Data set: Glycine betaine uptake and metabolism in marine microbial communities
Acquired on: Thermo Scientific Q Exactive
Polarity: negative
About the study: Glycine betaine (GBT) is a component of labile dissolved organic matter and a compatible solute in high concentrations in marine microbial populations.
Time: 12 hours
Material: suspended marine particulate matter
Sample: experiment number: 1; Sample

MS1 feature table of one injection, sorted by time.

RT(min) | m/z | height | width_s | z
9.55 | 198.0778 | 1.5e5 | 8 | -
9.55 | 65.9971 | 1.5e5 | 7 | -
9.55 | 107.0239 | 1.5e5 | 10 | -
9.55 | 150.8856 | 1.3e5 | 7 | -
9.55 | 232.9245 | 1.2e5 | 7 | -
9.55 | 137.0346 | 1.2e5 | 7 | -
9.55 | 182.8606 | 1.1e5 | 5 | -
9.55 | 108.9362 | 8.9e4 | 7 | -
9.55 | 149.0455 | 8.9e4 | 9 | -
9.55 | 224.9714 | 7.1e4 | 7 | -
9.57 | 155.9101 | 1.0e6 | 5 | 1
9.57 | 208.9341 | 5.0e5 | 7 | -
9.57 | 159.9044 | 2.3e5 | 4 | -
9.57 | 237.1241 | 2.2e5 | 36 | -
9.57 | 162.8416 | 2.1e5 | 6 | -
9.57 | 210.9311 | 1.9e5 | 6 | -
9.57 | 74.9606 | 1.6e5 | 6 | -
9.57 | 187.0608 | 1.6e5 | 13 | -
9.57 | 143.0452 | 1.2e5 | 5 | -
9.57 | 152.8827 | 1.2e5 | 6 | -
9.57 | 111.0188 | 9.6e4 | 8 | -
9.57 | 125.0344 | 9.2e4 | 7 | -
9.57 | 84.0191 | 7.7e4 | 8 | -
9.57 | 190.0140 | 6.0e4 | 7 | -
9.58 | 136.8905 | 7.3e5 | 9 | -
9.58 | 174.8278 | 4.7e5 | 6 | -
9.58 | 87.0075 | 2.2e5 | 48 | -
9.58 | 176.8252 | 1.7e5 | 7 | -
9.58 | 182.9293 | 1.6e5 | 4 | -
9.60 | 169.8330 | 7.8e5 | 7 | -
9.60 | 167.8358 | 7.5e5 | 6 | -
9.60 | 197.8073 | 5.5e5 | 31 | -
9.60 | 195.8103 | 4.8e5 | 13 | -
9.60 | 171.8303 | 4.2e5 | 7 | -
9.60 | 135.8936 | 2.9e5 | 7 | -
9.60 | 215.0323 | 1.5e5 | 5 | -
9.60 | 215.0924 | 1.2e5 | 11 | -
9.60 | 173.8280 | 1.2e5 | 5 | -
9.60 | 185.0817 | 1.0e5 | 7 | -
9.60 | 97.0395 | 9.6e4 | 7 | -
9.63 | 123.9009 | 3.1e5 | 29 | -
9.65 | 101.0595 | 3.0e5 | 52 | -
9.65 | 61.0052 | 2.2e5 | 8 | -
9.65 | 146.0713 | 1.6e5 | 14 | -
9.65 | 117.0181 | 8.6e4 | 11 | -
9.66 | 348.8694 | 2.5e5 | 21 | -
9.66 | 78.9176 | 2.2e5 | 41 | -
9.66 | 129.0910 | 1.9e5 | 72 | -
9.68 | 80.9155 | 3.2e5 | 17 | -
9.68 | 114.9350 | 2.2e5 | 21 | -
9.68 | 138.0185 | 1.5e5 | 13 | -
9.69 | 91.0289 | 8.3e5 | 7 | -
9.69 | 145.0509 | 6.8e5 | 15 | -
9.69 | 120.0555 | 4.9e5 | 8 | -
9.69 | 131.0352 | 4.6e5 | 12 | -
9.69 | 99.0187 | 3.8e5 | 7 | -
9.69 | 123.0552 | 3.7e5 | 8 | -
9.69 | 175.0616 | 2.6e5 | 14 | -
9.69 | 162.0663 | 2.5e5 | 10 | -
9.69 | 122.0348 | 2.3e5 | 22 | -
9.69 | 114.0184 | 2.1e5 | 19 | -
9.69 | 173.0820 | 1.5e5 | 16 | -
9.69 | 128.0341 | 1.1e5 | 17 | -
9.69 | 114.0548 | 1.1e5 | 13 | -
9.71 | 115.0752 | 5.0e5 | 63 | -
9.71 | 105.0445 | 2.7e5 | 9 | -
9.71 | 227.8442 | 2.2e5 | 11 | -
9.71 | 214.0802 | 1.8e5 | 8 | -
9.71 | 101.0343 | 1.3e5 | 10 | -
9.71 | 132.9832 | 1.0e5 | 6 | -
9.72 | 60.8694 | 6.3e5 | 15 | -
9.72 | 227.8409 | 1.5e5 | 17 | -
9.72 | 63.9994 | 1.4e5 | 10 | -
9.72 | 101.0232 | 1.3e5 | 25 | -
9.74 | 111.0551 | 3.0e5 | 5 | -
9.74 | 147.0665 | 2.0e5 | 17 | -
9.74 | 60.9739 | 1.5e5 | 11 | -
9.74 | 89.0231 | 1.1e5 | 12 | -
9.74 | 172.0065 | 9.6e4 | 8 | -
9.75 | 60.9784 | 1.8e5 | 14 | -
9.75 | 116.9333 | 1.7e5 | 56 | -
9.79 | 203.0919 | 3.5e5 | 12 | -
9.80 | 346.8715 | 2.8e5 | 18 | -
9.82 | 61.0367 | 2.0e5 | 7 | -
9.85 | 115.0388 | 1.6e5 | 35 | -
9.85 | 141.0002 | 7.4e4 | 6 | -
9.86 | 61.0268 | 2.7e5 | 28 | -
9.86 | 227.8417 | 2.1e5 | 7 | -
9.88 | 283.2641 | 4.6e5 | 108 | -
9.88 | 76.9901 | 1.6e5 | 21 | -
9.88 | 293.1757 | 1.5e5 | 28 | -
9.88 | 162.9590 | 1.2e5 | 28 | -
9.90 | 255.2329 | 4.5e5 | 160 | 1
9.90 | 249.9700 | 2.5e5 | 30 | -
9.90 | 167.0566 | 1.8e5 | 21 | -
9.91 | 253.0927 | 5.1e5 | 12 | -
9.91 | 61.0031 | 3.1e5 | 11 | -
9.91 | 60.9784 | 2.2e5 | 30 | -
9.93 | 85.0282 | 3.4e5 | 18 | -
9.93 | 114.9350 | 2.5e5 | 29 | -
9.99 | 238.9482 | 1.5e5 | 9 | -
9.99 | 227.8395 | 1.4e5 | 5 | -
10.01 | 199.1696 | 9.8e4 | 21 | -
10.02 | 61.0165 | 9.6e5 | 8 | -
10.02 | 145.0509 | 8.1e5 | 10 | -
10.02 | 61.9987 | 1.5e5 | 9 | -
10.04 | 173.0811 | 6.5e5 | 11 | -
10.04 | 210.0588 | 1.8e5 | 54 | -
10.07 | 227.8435 | 2.1e5 | 16 | -
10.07 | 246.9297 | 1.8e5 | 32 | -
10.07 | 132.9832 | 1.8e5 | 25 | -
10.07 | 205.1591 | 1.5e5 | 67 | -
10.07 | 179.0557 | 1.2e5 | 8 | -
10.09 | 144.0556 | 3.4e5 | 11 | -
10.09 | 216.0885 | 3.0e5 | 10 | -
10.09 | 187.0614 | 2.1e5 | 11 | -
10.09 | 125.8988 | 1.3e5 | 36 | -
10.09 | 239.1056 | 1.3e5 | 13 | -
10.10 | 65.0132 | 1.0e6 | 4 | -
10.10 | 92.0241 | 1.0e6 | 4 | -
10.10 | 148.0505 | 9.2e5 | 5 | -
10.10 | 120.0555 | 8.8e5 | 4 | -
10.10 | 82.0398 | 8.6e5 | 4 | -
10.10 | 131.0352 | 8.3e5 | 5 | -
10.10 | 136.0505 | 8.2e5 | 7 | -
10.10 | 130.0399 | 7.8e5 | 5 | -
10.10 | 121.0507 | 7.7e5 | 6 | -
10.10 | 134.0349 | 7.3e5 | 4 | -
10.10 | 157.0510 | 7.3e5 | 6 | -
10.10 | 68.0129 | 7.2e5 | 13 | -
10.10 | 163.0615 | 7.2e5 | 4 | -
10.10 | 171.0667 | 6.7e5 | 5 | -
10.10 | 105.0446 | 6.7e5 | 5 | -
10.10 | 118.0399 | 6.6e5 | 4 | -
10.10 | 186.0778 | 5.8e5 | 8 | -
10.10 | 122.0347 | 5.7e5 | 8 | -
10.10 | 123.0552 | 5.4e5 | 5 | -
10.10 | 133.0508 | 5.0e5 | 11 | -
10.10 | 175.0617 | 4.8e5 | 5 | -
10.10 | 81.0445 | 4.8e5 | 4 | -
10.10 | 111.0551 | 4.6e5 | 7 | -
10.10 | 150.0662 | 4.6e5 | 5 | -
10.10 | 124.0504 | 4.4e5 | 4 | -
10.10 | 159.0666 | 4.4e5 | 7 | -
10.10 | 149.0458 | 4.2e5 | 9 | -
10.10 | 110.0347 | 4.2e5 | 4 | -
10.10 | 108.0191 | 3.7e5 | 9 | -
10.10 | 95.0239 | 3.7e5 | 4 | -
10.10 | 147.0665 | 3.7e5 | 9 | -
10.10 | 189.0774 | 3.6e5 | 5 | -
10.10 | 162.0664 | 3.6e5 | 5 | -
10.10 | 177.0773 | 3.3e5 | 9 | -
10.10 | 198.0778 | 3.2e5 | 11 | -
10.10 | 137.0345 | 2.5e5 | 9 | -
10.10 | 202.0728 | 2.5e5 | 11 | -
10.10 | 160.0506 | 2.4e5 | 9 | -
10.10 | 172.0620 | 2.4e5 | 14 | -
10.10 | 121.0395 | 2.3e5 | 11 | -
10.10 | 97.0395 | 2.3e5 | 20 | -
10.10 | 210.0779 | 2.2e5 | 8 | -
10.10 | 161.0822 | 1.9e5 | 7 | -
10.10 | 225.0889 | 1.8e5 | 11 | -
10.10 | 173.0458 | 1.7e5 | 10 | -
10.10 | 113.0344 | 1.4e5 | 11 | -
10.10 | 185.0821 | 1.2e5 | 6 | -
10.12 | 161.0455 | 2.2e5 | 12 | -
10.13 | 166.0534 | 6.3e5 | 72 | -
10.13 | 84.0078 | 2.5e5 | 55 | -
10.13 | 100.0391 | 1.2e5 | 10 | -
10.13 | 148.9610 | 1.0e5 | 6 | -
10.15 | 60.9666 | 1.0e6 | 5 | -
10.16 | 60.8694 | 8.3e5 | 10 | -
10.16 | 82.0286 | 6.2e5 | 9 | -
10.16 | 114.0184 | 2.5e5 | 29 | -
10.16 | 80.0104 | 1.8e5 | 75 | -
10.16 | 156.9421 | 1.6e5 | 30 | -
10.16 | 108.0554 | 1.6e5 | 11 | -
10.18 | 227.8389 | 2.1e5 | 8 | -
10.19 | 60.9566 | 3.5e5 | 47 | -
10.19 | 63.9994 | 1.8e5 | 32 | -
10.19 | 141.0004 | 1.2e5 | 15 | -
10.21 | 65.0133 | 7.6e5 | 6 | -
10.21 | 61.0172 | 7.5e5 | 11 | -
10.22 | 116.9273 | 6.1e5 | 126 | -
10.22 | 171.1382 | 1.9e5 | 47 | -
10.22 | 147.0291 | 1.3e5 | 18 | -
10.24 | 72.0078 | 1.8e5 | 47 | -
10.25 | 60.9735 | 1.6e5 | 17 | -
10.25 | 271.0038 | 1.5e5 | 6 | -
10.25 | 96.9762 | 1.4e5 | 26 | -
10.27 | 128.0339 | 1.4e5 | 16 | -
10.27 | 78.9175 | 1.2e5 | 14 | -
10.28 | 126.0020 | 3.1e5 | 16 | -
10.28 | 273.1204 | 1.9e5 | 12 | -
10.30 | 145.0508 | 5.1e5 | 7 | -
10.30 | 120.0555 | 4.1e5 | 7 | -
10.30 | 199.1697 | 1.3e5 | 5 | -
10.30 | 149.0458 | 1.2e5 | 5 | -
10.30 | 187.0608 | 9.0e4 | 5 | -
10.31 | 92.0241 | 5.0e5 | 5 | -
